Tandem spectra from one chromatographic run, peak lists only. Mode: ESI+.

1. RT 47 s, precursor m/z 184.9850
97.9686 35
97.9902 32
98.0631 51
98.9727 41
99.9701 35
100.9713 69
102.0902 5
113.9602 37
117.9771 62
125.0617 56
125.9860 42
127.9709 68
129.9667 32
140.9954 35
141.9573 32
142.9640 44
143.9584 100
143.9928 27
144.9893 47
160.9644 29
161.9699 31
162.9708 46
163.9061 28
163.9647 51
167.1079 35
176.0343 30
177.1281 43

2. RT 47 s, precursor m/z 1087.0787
120.0810 14
157.0786 14
166.0844 32
166.1126 16
167.0466 15
167.1083 17
169.1060 22
171.0947 17
235.0463 12
239.1114 13
249.0595 13
291.9415 16
335.0034 12
338.9266 13
341.9345 15
343.9410 18
373.1934 19
409.2267 11
419.2573 15
514.8362 14
565.9604 31
623.5920 17
656.9774 15
677.9813 18
731.4213 14
896.0793 13
922.0070 100
922.5104 18
923.0083 37
924.0146 15
925.0060 11
925.9131 13
936.7248 14
944.0162 13
959.9833 12
977.8428 11

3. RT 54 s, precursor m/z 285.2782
85.1051 22
90.0667 27
95.0895 23
97.0635 23
99.0083 14
117.0869 13
125.0949 33
126.0507 31
128.0315 32
135.0007 26
157.0860 17
163.1611 35
165.0892 18
173.1499 27
187.1659 20
192.1833 14
193.1245 24
199.0595 15
202.9378 21
206.9794 19
218.9135 17
225.1074 19
225.2237 29
235.0827 26
240.0560 29
243.0624 16
248.0125 23
248.2396 19
261.0699 15
265.1751 21
267.0529 15
267.1147 15
267.2811 32
269.0319 24
269.1852 38
285.2756 100

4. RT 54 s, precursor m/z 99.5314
88.0257 100
88.5225 99
97.9921 91

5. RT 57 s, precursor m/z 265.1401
85.1015 19
97.1047 33
99.0459 16
99.0796 14
109.0280 9
109.1036 18
111.1137 17
112.9909 27
123.0797 28
126.9653 21
149.9407 19
161.0981 11
165.0969 22
181.9281 19
188.0661 9
190.1438 13
193.0083 22
201.0505 24
207.0996 14
208.0219 16
209.1216 21
217.0146 19
219.0460 7
221.1105 23
223.0911 16
229.1343 13
237.0326 22
237.0592 20
241.9233 10
243.0626 9
243.9126 16
249.1436 44
254.1967 30
257.2391 15
261.9831 19
265.1395 100

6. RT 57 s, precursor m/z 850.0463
183.0991 9
227.9219 12
235.9707 11
238.0520 12
247.9344 13
248.9622 10
249.2697 12
299.9290 9
324.9209 10
339.9380 11
359.9326 25
371.8963 9
436.9525 10
451.9611 10
460.9913 14
504.8213 9
523.0106 9
530.5577 9
543.9593 16
563.9628 10
565.8367 10
583.9606 11
586.0851 12
611.1242 11
629.0350 15
631.4757 15
633.1004 11
666.8644 10
675.9741 15
677.0115 12
686.0162 12
717.7800 11
787.9894 12
807.9960 100
808.9980 42
850.0417 35

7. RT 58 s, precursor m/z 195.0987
82.0302 74
109.0300 62
109.9614 61
111.0446 57
116.9643 48
118.0483 59
128.0181 37
134.0599 47
135.1024 39
137.0016 43
149.0923 49
151.9607 71
153.0877 49
154.0633 58
155.0198 45
164.0410 49
165.9794 45
171.9930 54
172.9904 43
177.1305 47
179.0888 26
187.1239 43
195.0985 100

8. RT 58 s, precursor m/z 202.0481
87.0436 37
99.0598 37
99.1231 21
111.0802 33
113.0564 27
113.9672 23
115.0842 21
123.0842 36
142.0740 25
142.1190 34
143.9594 21
146.0541 24
157.0860 25
160.1105 13
161.0048 18
165.0944 34
167.0312 27
167.1002 29
170.0172 34
178.9877 22
180.0452 34
183.1028 58
183.1368 19
184.0500 27
202.0503 100

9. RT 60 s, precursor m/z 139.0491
79.0242 29
79.9494 14
93.0437 31
111.0822 37
116.9677 64
120.0395 17
121.0422 40
122.0474 21
123.0466 25
139.0513 100

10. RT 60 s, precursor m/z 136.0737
79.0171 26
88.9814 23
91.0524 21
95.0914 34
99.0103 30
99.0835 27
104.0175 33
113.9608 24
116.9772 21
132.9756 34
136.0752 100

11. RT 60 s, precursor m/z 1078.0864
105.0685 8
118.0699 6
139.0804 9
153.0532 7
157.0436 6
157.0828 100
158.0839 14
197.0562 6
283.1528 8
293.1382 5
365.0879 6
470.9085 7
509.3158 7
588.8169 8
597.7803 7
626.8875 5
643.0233 6
680.6007 5
687.9960 5
709.2299 9
721.1499 5
727.2061 6
732.9647 5
768.9246 7
791.0894 7
853.1437 11
860.8961 6
889.8882 5
904.8364 5
944.9968 7
966.0041 6
968.2422 6
996.9457 5
1034.9651 6
1047.4874 8
1062.9546 7

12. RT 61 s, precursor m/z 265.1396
81.0715 11
97.1007 11
98.9746 16
109.1026 14
111.1157 15
115.0862 15
123.0775 11
134.9984 11
139.0335 13
153.0507 10
154.0805 11
158.0242 12
159.0832 11
163.0392 12
163.1129 11
170.1234 11
177.1756 17
185.1384 19
186.9906 13
192.1419 16
203.1389 13
204.1347 11
207.0680 17
209.1157 11
215.9994 12
219.0387 14
231.0974 11
231.1367 16
243.0593 11
247.1366 10
249.0373 11
249.1440 21
252.0520 13
253.0061 13
263.1362 14
265.1401 100

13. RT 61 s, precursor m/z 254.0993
91.0562 53
105.0725 37
109.1006 43
112.0776 51
124.1207 36
137.0620 42
153.0999 35
155.0840 41
159.1158 37
164.1505 37
166.0843 29
172.0931 100
177.1676 27
179.0195 34
180.1118 37
190.9231 30
193.9512 42
195.0631 37
195.1040 43
196.1809 37
196.9958 46
197.0311 46
197.1176 41
205.1842 29
209.1128 42
211.0290 29
214.0549 27
219.0812 46
219.1224 35
219.2077 39
232.9265 35
235.0644 27
235.1040 39
236.1397 50
246.1375 50
254.0962 52

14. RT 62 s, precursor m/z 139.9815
90.9520 37
93.0495 26
95.0876 36
97.0616 25
98.0650 25
98.9557 46
102.9699 28
115.9667 21
116.9665 27
120.9802 23
121.0400 49
121.9695 29
122.0409 7
139.9817 100

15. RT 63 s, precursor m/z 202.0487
84.0447 17
87.0288 16
90.0536 18
95.0876 22
99.0795 20
132.0990 16
132.9665 17
143.0710 21
143.1090 17
143.9975 22
154.0189 10
157.1109 16
157.9993 17
170.0612 15
177.9784 23
183.0964 21
183.1475 24
184.1109 14
186.0512 17
194.2144 11
202.0487 100

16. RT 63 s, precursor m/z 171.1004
79.0543 100
85.0629 67
88.9495 51
91.0544 96
97.1027 76
107.0463 78
111.0529 58
112.0714 51
117.0353 92
125.0994 61
125.9860 67
127.0751 71
128.0447 62
139.0359 53
149.9333 65
151.0504 28
151.9607 48
152.0367 39
152.9548 56
152.9868 63
154.1349 91
155.0915 56
155.1089 52
160.0224 59
162.0660 94
171.0980 85

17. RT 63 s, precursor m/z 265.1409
83.0888 8
86.0615 10
95.0915 8
99.1152 6
101.0584 9
106.0612 7
109.0986 7
111.1200 5
121.0655 7
128.9827 8
139.1203 6
142.9450 6
149.0947 6
153.0901 9
166.0588 6
166.9824 7
167.1036 8
174.9887 6
175.1150 9
180.9881 7
183.0964 8
203.0371 9
205.0728 7
207.0539 7
219.0078 6
219.0519 8
219.1431 14
223.0570 10
229.1764 6
230.9918 7
231.0160 9
247.1711 7
249.1436 12
255.1517 8
258.9191 6
265.1407 100

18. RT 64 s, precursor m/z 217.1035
99.0776 13
116.0738 20
117.0740 18
141.0923 21
144.0835 29
145.0324 4
153.9646 9
158.0868 15
158.1518 20
158.9429 20
159.1033 27
165.0995 10
172.0974 26
173.0846 28
174.0826 17
174.9861 6
176.9323 18
177.9599 25
183.1018 31
184.0581 20
193.0084 14
194.9438 14
208.1137 16
217.1033 100

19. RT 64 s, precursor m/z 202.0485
99.0420 18
111.9683 19
113.9863 21
115.9710 4
116.0309 26
124.9905 12
127.0774 16
132.1013 18
141.0899 4
143.9594 17
146.1118 14
147.0795 19
154.9901 18
155.1040 19
156.0164 25
158.9579 17
160.9594 14
167.1109 15
168.0708 21
171.0713 21
177.9784 16
179.1182 24
185.1169 18
188.0634 6
202.0511 100

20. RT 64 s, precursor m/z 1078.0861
155.0668 9
157.0831 100
158.0893 21
159.0849 8
191.0029 6
198.0679 8
225.1075 17
241.1107 6
243.1463 8
265.1365 8
267.1532 8
270.0406 6
297.1619 8
349.1370 10
408.8165 6
503.0496 7
519.3298 10
563.0878 6
592.8378 9
724.9406 8
775.8426 6
803.9524 6
823.4949 8
858.3377 11
879.8529 6
883.9503 6
890.9744 9
892.8744 8
898.5209 12
933.9400 8
942.2396 6
943.9999 18
944.1140 8
944.9877 6
949.0378 11
966.9936 7

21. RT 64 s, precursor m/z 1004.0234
83.0217 39
113.0184 24
116.0673 35
158.0868 26
161.0174 36
327.2221 27
505.0045 22
512.1601 23
527.0878 21
547.5156 27
569.8162 13
586.7832 11
595.3140 21
612.8752 22
612.9589 23
672.8486 32
693.0953 33
717.0346 25
731.8622 27
761.7805 25
766.7159 28
771.0489 17
775.8869 15
778.1979 32
780.5456 19
822.4911 32
840.6589 9
872.7142 28
883.8853 32
891.6985 26
926.4758 19
941.3915 11
943.9887 100
944.9812 43
950.2816 25
963.9543 10

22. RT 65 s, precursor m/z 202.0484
87.0343 15
95.0488 12
97.0655 12
99.0301 8
112.1113 12
125.1083 6
132.0945 11
144.0023 6
144.9916 9
157.0960 13
157.9943 8
160.9634 11
167.1442 13
171.0322 12
172.9538 14
174.0536 8
182.0406 4
182.9672 7
183.0982 12
184.0984 7
185.1087 6
185.1465 12
190.0752 12
193.0801 12
197.0339 13
202.0491 100

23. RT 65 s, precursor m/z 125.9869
84.9609 59
96.9950 64
97.0988 53
97.9902 41
99.0043 68
110.0746 61
110.0892 21
111.9472 55
115.0244 100

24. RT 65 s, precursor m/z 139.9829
81.0661 17
83.0072 24
84.9566 18
93.0457 13
95.0449 21
95.0585 19
96.9754 20
97.0642 33
98.9555 46
98.9865 18
111.9409 5
116.9649 43
117.0181 16
117.9684 21
120.9846 30
121.0400 99
121.1289 8
121.9706 40
122.0431 16
123.0444 21
123.1194 12
125.9146 19
126.9623 36
128.0361 21
134.9822 19
139.9824 100

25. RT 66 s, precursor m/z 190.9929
87.0464 56
102.0531 41
105.9773 54
106.0776 60
115.0415 74
119.0472 59
121.9750 48
125.9837 100
130.0858 53
131.9277 43
133.0260 48
133.1040 48
139.9829 68
144.9557 31
145.0994 33
146.0421 36
147.1204 48
148.9757 75
149.0267 39
149.9643 57
150.9746 22
151.9459 32
167.9750 91
169.9731 34
172.0608 24
172.9721 36

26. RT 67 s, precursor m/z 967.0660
157.0859 24
212.0815 29
231.1004 27
238.9575 17
250.9138 24
251.1280 21
256.9552 19
265.0327 20
268.1131 25
270.7531 17
290.0996 17
323.1456 29
447.0544 26
474.4700 21
476.9850 17
492.8016 22
510.5009 28
518.9851 22
543.9622 16
565.8741 24
565.9782 21
572.9951 19
581.3822 17
591.0428 20
653.5316 26
655.9560 24
675.9820 21
689.7595 18
714.9381 20
728.8850 17
789.9913 18
800.0051 24
837.9167 21
922.0065 100
922.3647 18
923.0128 41

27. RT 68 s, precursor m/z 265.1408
85.0226 10
85.1004 14
93.0725 14
106.0673 13
109.0404 10
109.0985 10
121.1026 15
128.9781 14
139.1460 12
146.0564 10
152.1151 12
174.9886 10
179.1073 16
186.0078 12
204.1006 17
205.0988 12
207.0623 10
207.0947 12
209.1215 14
209.1473 13
211.1705 11
213.1268 13
219.0606 14
223.0940 11
224.0289 10
224.9463 15
225.0537 13
225.1104 10
237.0621 10
243.0655 11
245.0999 16
248.9683 9
249.1426 12
254.1363 10
255.0435 10
265.1407 100

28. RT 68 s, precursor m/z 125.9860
83.0507 54
84.9126 49
84.9595 100
85.0189 8
100.9864 30
109.0258 43
109.0632 35
115.0308 54

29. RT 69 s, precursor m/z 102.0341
79.0187 100
79.0596 8
88.0219 70
94.0455 34
97.0282 89

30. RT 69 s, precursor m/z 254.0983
85.1014 67
95.0488 40
95.1186 11
101.0583 26
125.0972 44
136.0723 36
139.1062 32
151.0894 43
155.1410 15
158.0143 33
162.9733 61
168.9585 38
172.0990 100
178.0234 51
186.0051 53
191.0275 45
194.0812 29
195.0631 59
195.0989 86
195.1214 33
213.0787 42
217.0408 40
219.0989 38
236.1600 34
237.2244 47
244.0553 18
246.8461 29
246.8867 45
254.1018 41

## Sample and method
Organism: Homo sapiens
MS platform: maXis
Preparation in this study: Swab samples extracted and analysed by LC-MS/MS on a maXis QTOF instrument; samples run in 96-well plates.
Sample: material: skin of right hand
Dataset: Amazon skin and environmental samples
MassIVE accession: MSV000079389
